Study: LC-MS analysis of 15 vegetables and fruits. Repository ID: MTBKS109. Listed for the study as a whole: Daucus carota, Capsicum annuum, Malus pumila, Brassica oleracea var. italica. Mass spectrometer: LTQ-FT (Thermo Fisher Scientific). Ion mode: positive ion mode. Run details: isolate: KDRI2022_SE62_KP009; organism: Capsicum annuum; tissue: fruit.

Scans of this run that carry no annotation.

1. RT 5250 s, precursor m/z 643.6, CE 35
vs, 50-100%	335.5 625.2
s, 20-50%	336.5 339.5 499.6 593.0 597.0
m, 5-20%	301.2 308.7 361.2 374.3 427.2 449.0 495.6 503.5 531.8 538.9 558.2 581.6 599.0 608.1 633.7

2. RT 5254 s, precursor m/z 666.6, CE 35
vs, 50-100%	287.1 648.5
s, 20-50%	409.8 612.0
m, 5-20%	249.1 257.2 314.2 326.6 406.3 435.5 459.3 535.3 548.1 554.1 585.2 599.1 606.6 617.0 619.5 621.1 644.7 649.4

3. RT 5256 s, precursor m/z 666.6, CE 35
vs, 50-100%	287.2 648.3
s, 20-50%	370.9 609.2 649.5
m, 5-20%	282.4 309.4 311.1 351.4 382.3 411.0 414.4 472.2 486.5 532.5 534.8 602.4 603.6 607.4 630.6 631.7 634.6

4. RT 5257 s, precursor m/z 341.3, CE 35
vs, 50-100%	325.2
m, 5-20%	307.1

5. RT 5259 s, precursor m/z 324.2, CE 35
vs, 50-100%	268.1
w, 0-5%	212.1

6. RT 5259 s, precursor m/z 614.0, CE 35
vs, 50-100%	306.5 595.3 596.6
s, 20-50%	295.4 367.4 381.5 393.0 396.2 412.0 415.3 459.4 477.3 509.2 513.4 518.0 525.1 548.9 556.1 568.2 577.8
m, 5-20%	403.2 571.5

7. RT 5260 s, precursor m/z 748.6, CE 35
vs, 50-100%	265.1 713.0 730.2
s, 20-50%	363.4 368.2 395.2 462.2 495.0 535.1 578.8 580.6 618.4 632.3 663.4 664.5 686.9 690.5 731.8
m, 5-20%	442.1 451.3 519.0 748.5

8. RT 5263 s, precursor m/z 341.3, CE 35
vs, 50-100%	323.3
m, 5-20%	247.3 305.2
w, 0-5%	120.9 135.0 187.1 282.3 299.2

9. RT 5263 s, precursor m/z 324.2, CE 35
vs, 50-100%	268.1
w, 0-5%	212.0

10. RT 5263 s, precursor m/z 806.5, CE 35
vs, 50-100%	624.5 642.4 788.3
s, 20-50%	372.3 536.2 660.4
m, 5-20%	606.5
w, 0-5%	287.7 390.3 399.6 503.3 657.4 685.6 722.3 743.3 789.1

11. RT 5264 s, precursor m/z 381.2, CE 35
vs, 50-100%	363.2
m, 5-20%	239.2 275.3 279.3 295.2 308.3 323.0 339.9 345.2 364.3
w, 0-5%	195.2 197.1 209.1 213.3 281.4 297.2 307.2 321.2 334.9 348.1 353.4

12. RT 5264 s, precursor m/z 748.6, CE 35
vs, 50-100%	523.3 614.8 730.6
s, 20-50%	295.7 311.3 314.2 356.2 379.1 407.4 458.6 470.4 536.2 590.4 608.3 613.0 622.3 656.7 664.3 694.1 711.3 748.3
m, 5-20%	309.5
